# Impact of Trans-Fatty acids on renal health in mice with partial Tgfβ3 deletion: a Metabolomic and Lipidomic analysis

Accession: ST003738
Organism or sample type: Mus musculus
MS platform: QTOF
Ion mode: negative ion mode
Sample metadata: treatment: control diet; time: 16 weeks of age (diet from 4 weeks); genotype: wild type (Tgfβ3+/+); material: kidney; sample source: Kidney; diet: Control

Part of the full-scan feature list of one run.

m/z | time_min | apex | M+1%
512.164 | 2.94 | 1.1e3 | -
664.383 | 2.96 | 4.1e3 | 35
634.371 | 2.96 | 2.8e3 | 39
696.409 | 2.96 | 2.7e3 | 37
578.342 | 2.96 | 2.1e3 | -
724.432 | 2.96 | 1.0e3 | -
594.266 | 2.96 | 1.0e3 | -
932.549 | 2.99 | 1.5e3 | 59
616.361 | 2.99 | 1.4e3 | -
150.964 | 2.99 | 1.0e3 | -
676.383 | 3.01 | 2.4e3 | 45
256.954 | 3.01 | 2.1e3 | -
363.177 | 3.01 | 1.3e3 | -
430.048 | 3.01 | 1.3e3 | -
389.177 | 3.01 | 1.1e3 | -
522.284 | 3.03 | 4.0e3 | 34
271.228 | 3.03 | 1.9e3 | -
639.395 | 3.03 | 1.7e3 | -
221.971 | 3.03 | 1.1e3 | -
506.325 | 3.04 | 3.3e3 | 27
520.304 | 3.04 | 1.4e3 | -
753.387 | 3.04 | 1.3e3 | -
640.389 | 3.04 | 1.1e3 | -
566.184 | 3.04 | 1.0e3 | -
930.534 | 3.08 | 1.8e3 | -
785.411 | 3.08 | 1.5e3 | 41
810.473 | 3.08 | 1.1e3 | -
766.442 | 3.09 | 1.0e3 | -
424.255 | 3.11 | 1.8e3 | -
778.447 | 3.11 | 1.4e3 | -
593.364 | 3.11 | 1.2e3 | -
608.317 | 3.11 | 1.0e3 | -
622.371 | 3.13 | 1.9e3 | 33
874.508 | 3.13 | 1.1e3 | -
680.407 | 3.14 | 1.1e3 | -
931.538 | 3.14 | 1.0e3 | -
746.423 | 3.16 | 1.2e3 | -
466.295 | 3.18 | 2.0e3 | -
748.436 | 3.18 | 1.1e3 | -
715.368 | 3.19 | 2.9e3 | 46
365.237 | 3.19 | 1.9e3 | -
582.377 | 3.19 | 1.8e3 | -
504.271 | 3.19 | 1.2e3 | -
536.208 | 3.19 | 1.2e3 | -
510.283 | 3.19 | 1.0e3 | -
706.426 | 3.21 | 3.3e3 | 40
760.438 | 3.21 | 1.9e3 | 39
710.387 | 3.21 | 1.7e3 | -
390.269 | 3.21 | 1.2e3 | -
710.417 | 3.21 | 1.1e3 | -
417.241 | 3.21 | 1.1e3 | -
438.297 | 3.23 | 3.7e3 | -
690.398 | 3.23 | 3.7e3 | 45
445.239 | 3.23 | 3.5e3 | 23
580.362 | 3.23 | 3.4e3 | 33
604.326 | 3.23 | 1.9e3 | 40
668.386 | 3.23 | 1.1e3 | -
611.376 | 3.24 | 2.4e3 | 34
464.164 | 3.24 | 2.0e3 | -
738.422 | 3.24 | 2.0e3 | 47
419.240 | 3.24 | 1.6e3 | -
653.302 | 3.24 | 1.5e3 | -
550.351 | 3.24 | 1.3e3 | -
697.361 | 3.24 | 1.2e3 | -
432.182 | 3.24 | 1.2e3 | -
432.279 | 3.26 | 2.8e3 | -
722.423 | 3.26 | 2.1e3 | -
554.346 | 3.26 | 2.0e3 | -
281.967 | 3.26 | 1.2e3 | -
624.387 | 3.26 | 1.0e3 | -
602.346 | 3.28 | 1.7e3 | 40
702.399 | 3.28 | 1.6e3 | -
660.387 | 3.28 | 1.2e3 | -
740.431 | 3.28 | 1.1e3 | -
437.815 | 3.28 | 1.0e3 | -
599.320 | 3.29 | 4.0e3 | 37
355.987 | 3.29 | 1.7e3 | -
524.335 | 3.29 | 1.3e3 | -
692.412 | 3.31 | 2.9e3 | 38
618.342 | 3.31 | 2.8e3 | 37
604.361 | 3.31 | 2.1e3 | 38
182.955 | 3.31 | 1.5e3 | -
207.977 | 3.31 | 1.1e3 | -
700.434 | 3.33 | 1.3e3 | -
656.411 | 3.33 | 1.2e3 | -
638.401 | 3.36 | 2.1e3 | -
524.206 | 3.36 | 1.2e3 | -
156.997 | 3.38 | 1.2e3 | -
688.383 | 3.38 | 1.1e3 | -
389.194 | 3.39 | 2.2e3 | -
415.193 | 3.39 | 2.0e3 | -
546.319 | 3.39 | 1.5e3 | -
694.421 | 3.39 | 1.4e3 | -
409.263 | 3.39 | 1.3e3 | -
711.416 | 3.39 | 1.2e3 | -
562.316 | 3.41 | 2.3e3 | 29
676.411 | 3.41 | 1.3e3 | -
336.859 | 3.41 | 1.1e3 | -
466.330 | 3.43 | 4.2e3 | 34
90.998 | 3.43 | 3.1e3 | -
445.240 | 3.43 | 2.5e3 | 28
449.269 | 3.43 | 1.1e3 | -
592.362 | 3.44 | 3.2e3 | 35
640.383 | 3.44 | 1.7e3 | -
648.387 | 3.44 | 1.5e3 | 43
730.423 | 3.46 | 1.1e3 | -
225.917 | 3.48 | 1.2e3 | -
138.945 | 3.48 | 1.1e3 | -
255.944 | 3.48 | 1.0e3 | -
708.413 | 3.49 | 1.8e3 | -
704.411 | 3.49 | 1.6e3 | -
651.372 | 3.49 | 1.1e3 | -
576.331 | 3.51 | 1.4e3 | -
606.377 | 3.53 | 3.2e3 | 37
738.454 | 3.53 | 3.0e3 | 51
511.305 | 3.53 | 1.9e3 | -
740.439 | 3.53 | 1.2e3 | -
269.131 | 3.53 | 1.0e3 | -
569.366 | 3.54 | 2.9e3 | -
668.413 | 3.56 | 3.0e3 | 45
628.372 | 3.59 | 2.1e3 | 46
580.326 | 3.59 | 1.2e3 | -
766.447 | 3.59 | 1.2e3 | -
301.933 | 3.59 | 1.1e3 | -
562.348 | 3.59 | 1.0e3 | -
198.966 | 3.61 | 2.7e3 | -
473.309 | 3.61 | 1.5e3 | -
792.465 | 3.61 | 1.5e3 | -
430.167 | 3.61 | 1.3e3 | -
508.341 | 3.61 | 1.3e3 | -
754.448 | 3.61 | 1.3e3 | -
681.297 | 3.61 | 1.2e3 | -
724.432 | 3.61 | 1.0e3 | -
739.368 | 3.63 | 1.7e3 | 45
253.217 | 3.63 | 1.4e3 | -
641.356 | 3.63 | 1.4e3 | -
639.395 | 3.63 | 1.3e3 | -
637.390 | 3.63 | 1.3e3 | -
399.148 | 3.63 | 1.2e3 | -
638.394 | 3.64 | 3.2e3 | 40
568.196 | 3.64 | 1.1e3 | -
608.321 | 3.66 | 1.4e3 | -
444.021 | 3.66 | 1.1e3 | -
195.913 | 3.66 | 1.0e3 | -
640.350 | 3.68 | 4.2e3 | -
490.179 | 3.68 | 3.3e3 | 28
445.253 | 3.68 | 2.0e3 | -
716.413 | 3.68 | 1.7e3 | -
696.392 | 3.68 | 1.1e3 | -
818.482 | 3.68 | 1.1e3 | -
636.387 | 3.69 | 3.7e3 | -
710.393 | 3.69 | 1.9e3 | 43
622.339 | 3.71 | 3.9e3 | 38
662.403 | 3.71 | 2.8e3 | 39
564.331 | 3.71 | 2.6e3 | -
906.532 | 3.73 | 1.1e3 | -
655.369 | 3.74 | 2.3e3 | -
588.331 | 3.74 | 2.0e3 | 35
221.973 | 3.74 | 1.1e3 | -
236.950 | 3.74 | 1.1e3 | -
749.391 | 3.74 | 1.0e3 | -
723.268 | 3.76 | 1.2e3 | -
670.403 | 3.76 | 1.1e3 | -
624.223 | 3.78 | 4.0e3 | -
678.361 | 3.78 | 1.7e3 | -
674.401 | 3.78 | 1.2e3 | -
426.968 | 3.78 | 1.1e3 | -
473.163 | 3.79 | 3.4e3 | -
552.367 | 3.79 | 3.0e3 | 39
504.182 | 3.79 | 2.7e3 | -
570.279 | 3.79 | 2.0e3 | -
596.278 | 3.79 | 1.8e3 | -
666.219 | 3.79 | 1.4e3 | -
648.221 | 3.79 | 1.3e3 | -
616.284 | 3.79 | 1.1e3 | -
693.220 | 3.79 | 1.0e3 | -
463.210 | 3.81 | 3.5e3 | 35
489.208 | 3.81 | 2.7e3 | -
518.162 | 3.81 | 2.6e3 | 33
579.227 | 3.81 | 2.2e3 | -
395.220 | 3.81 | 1.8e3 | -
475.228 | 3.81 | 1.7e3 | -
724.276 | 3.81 | 1.5e3 | -
611.255 | 3.81 | 1.4e3 | -
614.270 | 3.81 | 1.3e3 | -
196.038 | 3.81 | 1.2e3 | -
621.232 | 3.81 | 1.1e3 | -
961.627 | 3.81 | 1.1e3 | -
461.214 | 3.83 | 2.6e3 | -
152.995 | 3.83 | 2.3e3 | -
691.205 | 3.83 | 1.1e3 | -
578.282 | 3.83 | 1.1e3 | -
676.416 | 3.84 | 1.9e3 | -
915.542 | 3.84 | 1.3e3 | -
608.254 | 3.84 | 1.2e3 | -
680.412 | 3.86 | 1.9e3 | -
568.197 | 3.86 | 1.3e3 | -
484.132 | 3.86 | 1.1e3 | -
437.213 | 3.88 | 4.3e3 | 29
371.221 | 3.88 | 2.0e3 | -
439.135 | 3.88 | 2.0e3 | -
466.165 | 3.88 | 2.0e3 | -
642.216 | 3.88 | 1.8e3 | 60
595.094 | 3.88 | 1.3e3 | -
411.213 | 3.88 | 1.2e3 | -
491.184 | 3.88 | 1.2e3 | -
508.213 | 3.88 | 1.2e3 | -
381.174 | 3.88 | 1.1e3 | -
456.182 | 3.89 | 4.0e3 | 30
427.229 | 3.89 | 2.7e3 | -
451.228 | 3.89 | 2.5e3 | -
678.395 | 3.89 | 1.6e3 | -
505.206 | 3.89 | 1.5e3 | -
457.186 | 3.89 | 1.4e3 | -
571.094 | 3.89 | 1.4e3 | -
529.205 | 3.89 | 1.4e3 | -
728.408 | 3.89 | 1.3e3 | -
387.212 | 3.89 | 1.3e3 | -
405.173 | 3.89 | 1.3e3 | -
433.191 | 3.89 | 1.3e3 | -
487.232 | 3.89 | 1.2e3 | -
734.423 | 3.89 | 1.2e3 | -
415.135 | 3.89 | 1.1e3 | -
515.191 | 3.89 | 1.1e3 | -
479.206 | 3.89 | 1.1e3 | -
618.217 | 3.91 | 2.2e3 | 50
914.538 | 3.91 | 2.1e3 | -
389.209 | 3.91 | 2.1e3 | -
442.164 | 3.91 | 1.5e3 | -
484.213 | 3.91 | 1.2e3 | -
493.155 | 3.91 | 1.1e3 | -
409.192 | 3.91 | 1.0e3 | -
704.401 | 3.93 | 1.2e3 | -
242.977 | 3.93 | 1.1e3 | -
636.353 | 3.94 | 4.3e3 | 32
668.287 | 3.94 | 2.1e3 | 40
699.307 | 3.94 | 1.3e3 | -
624.383 | 3.94 | 1.2e3 | -
713.284 | 3.96 | 2.0e3 | 63
730.428 | 3.96 | 1.4e3 | -
650.331 | 3.96 | 1.1e3 | -
749.392 | 3.98 | 1.1e3 | -
688.415 | 3.99 | 1.5e3 | -
746.458 | 4.01 | 1.2e3 | 51
225.918 | 4.01 | 1.1e3 | -
912.523 | 4.03 | 1.2e3 | -
746.452 | 4.03 | 1.2e3 | 53
762.453 | 4.06 | 1.1e3 | -
678.428 | 4.08 | 1.4e3 | -
664.348 | 4.14 | 3.4e3 | 33
692.414 | 4.14 | 2.3e3 | 36
606.341 | 4.14 | 1.7e3 | -
650.367 | 4.16 | 2.1e3 | -
506.326 | 4.16 | 1.8e3 | 37
221.974 | 4.16 | 1.2e3 | -
281.965 | 4.18 | 1.1e3 | -
638.367 | 4.19 | 1.6e3 | -
144.943 | 4.19 | 1.3e3 | -
256.934 | 4.19 | 1.2e3 | -
732.444 | 4.23 | 1.4e3 | 61
255.944 | 4.23 | 1.0e3 | -
694.407 | 4.24 | 1.7e3 | -
800.471 | 4.26 | 1.3e3 | -
330.954 | 4.26 | 1.3e3 | -
834.489 | 4.26 | 1.0e3 | -
434.295 | 4.26 | 1.0e3 | -
888.521 | 4.28 | 1.2e3 | -
678.399 | 4.28 | 1.1e3 | -
207.977 | 4.28 | 1.0e3 | -
674.369 | 4.29 | 1.3e3 | 54
604.362 | 4.31 | 3.1e3 | 37
708.411 | 4.31 | 1.6e3 | -
890.535 | 4.31 | 1.4e3 | -
802.486 | 4.31 | 1.2e3 | -
578.085 | 4.31 | 1.2e3 | -
858.510 | 4.33 | 1.2e3 | -
694.424 | 4.34 | 1.8e3 | -
778.484 | 4.34 | 1.1e3 | -
551.086 | 4.38 | 1.2e3 | -
481.206 | 4.39 | 3.7e3 | -
365.209 | 4.39 | 3.3e3 | 23
656.397 | 4.39 | 2.8e3 | 34
547.095 | 4.39 | 2.1e3 | -
436.132 | 4.39 | 2.0e3 | -
455.207 | 4.39 | 1.9e3 | -
422.153 | 4.39 | 1.9e3 | -
627.441 | 4.39 | 1.8e3 | -
467.190 | 4.39 | 1.6e3 | -
442.168 | 4.39 | 1.6e3 | -
492.186 | 4.39 | 1.6e3 | -
437.232 | 4.39 | 1.6e3 | 41
520.199 | 4.39 | 1.4e3 | -
563.089 | 4.39 | 1.3e3 | -
441.192 | 4.39 | 1.3e3 | -
601.443 | 4.39 | 1.2e3 | -
491.245 | 4.39 | 1.1e3 | -
565.264 | 4.39 | 1.0e3 | -
548.335 | 4.39 | 1.0e3 | -
594.218 | 4.41 | 3.8e3 | 44
460.213 | 4.41 | 2.5e3 | 27
391.135 | 4.41 | 2.5e3 | 32
385.191 | 4.41 | 2.1e3 | -
363.214 | 4.41 | 2.0e3 | -
357.172 | 4.41 | 2.0e3 | -
418.165 | 4.41 | 1.9e3 | -
377.229 | 4.41 | 1.7e3 | -
323.221 | 4.41 | 1.7e3 | -
518.091 | 4.41 | 1.6e3 | -
313.182 | 4.41 | 1.5e3 | -
683.060 | 4.41 | 1.2e3 | -
668.237 | 4.41 | 1.1e3 | 52
611.396 | 4.41 | 1.1e3 | -
463.232 | 4.43 | 2.1e3 | -
469.151 | 4.43 | 1.5e3 | -
510.161 | 4.43 | 1.4e3 | -
625.105 | 4.43 | 1.2e3 | -
549.103 | 4.43 | 1.1e3 | -
531.122 | 4.43 | 1.1e3 | -
433.217 | 4.44 | 1.3e3 | -
874.527 | 4.44 | 1.1e3 | 52
431.260 | 4.44 | 1.0e3 | -
482.207 | 4.46 | 1.1e3 | -
305.249 | 4.49 | 1.5e3 | -
100.953 | 4.51 | 1.3e3 | -
118.941 | 4.51 | 1.1e3 | -
650.399 | 4.51 | 1.1e3 | -
57.952 | 4.53 | 1.1e3 | -
594.377 | 4.54 | 3.5e3 | 33
452.287 | 4.56 | 1.7e3 | -
720.442 | 4.63 | 1.1e3 | -
632.389 | 4.63 | 1.1e3 | -
527.359 | 4.63 | 1.0e3 | -
670.423 | 4.66 | 1.2e3 | -
236.951 | 4.66 | 1.0e3 | -
630.378 | 4.68 | 3.8e3 | 38
492.193 | 4.69 | 1.2e3 | -
473.281 | 4.71 | 1.8e3 | 32
916.554 | 4.71 | 1.8e3 | -
718.429 | 4.71 | 1.4e3 | -
466.328 | 4.73 | 1.7e3 | -
311.962 | 4.74 | 1.1e3 | -
826.487 | 4.78 | 1.2e3 | -
471.333 | 4.79 | 2.1e3 | 36
256.934 | 4.79 | 1.2e3 | -
281.966 | 4.79 | 1.1e3 | -
256.954 | 4.81 | 2.2e3 | -
582.378 | 4.81 | 1.5e3 | -
221.971 | 4.81 | 1.1e3 | -
644.393 | 4.83 | 3.1e3 | 41
852.555 | 4.83 | 1.6e3 | -
563.314 | 4.83 | 1.0e3 | -
236.950 | 4.86 | 1.0e3 | -
590.348 | 4.89 | 1.4e3 | -
653.102 | 4.89 | 1.1e3 | -
458.198 | 4.91 | 3.8e3 | 33
415.228 | 4.91 | 3.2e3 | 26
472.177 | 4.91 | 3.1e3 | 31
429.244 | 4.91 | 1.9e3 | -
620.232 | 4.91 | 1.8e3 | 51
507.221 | 4.91 | 1.2e3 | -
417.151 | 4.91 | 1.2e3 | -
444.179 | 4.91 | 1.0e3 | -
573.110 | 4.91 | 1.0e3 | -
427.179 | 4.93 | 4.3e3 | 29
411.206 | 4.93 | 1.3e3 | -
580.227 | 4.94 | 2.7e3 | 36
244.972 | 4.94 | 2.3e3 | -
682.058 | 4.94 | 1.7e3 | -
535.303 | 4.96 | 3.2e3 | 34
391.221 | 4.96 | 1.2e3 | -
533.306 | 4.96 | 1.1e3 | -
429.191 | 4.98 | 1.7e3 | -
648.153 | 4.98 | 1.6e3 | 51
590.255 | 4.98 | 1.4e3 | -
221.975 | 4.98 | 1.0e3 | -
447.271 | 4.99 | 3.8e3 | 25
570.208 | 4.99 | 2.8e3 | 38
482.166 | 4.99 | 2.2e3 | 27
566.224 | 4.99 | 1.2e3 | -
794.082 | 4.99 | 1.1e3 | -
299.259 | 5.01 | 1.6e3 | -
500.228 | 5.01 | 1.4e3 | -
207.977 | 5.01 | 1.1e3 | -
604.362 | 5.04 | 1.1e3 | -
138.945 | 5.04 | 1.1e3 | -
844.519 | 5.06 | 1.9e3 | -
554.383 | 5.06 | 1.3e3 | -
656.393 | 5.09 | 2.4e3 | 51
845.506 | 5.09 | 1.0e3 | -
646.408 | 5.11 | 2.4e3 | 30
196.970 | 5.11 | 2.1e3 | -
652.102 | 5.14 | 1.2e3 | -
632.286 | 5.14 | 1.0e3 | -
501.344 | 5.18 | 1.6e3 | 32
176.950 | 5.18 | 1.2e3 | -
242.976 | 5.18 | 1.1e3 | -
331.264 | 5.21 | 1.4e3 | -
718.463 | 5.21 | 1.0e3 | -
848.526 | 5.23 | 1.5e3 | -
846.516 | 5.28 | 1.7e3 | 54
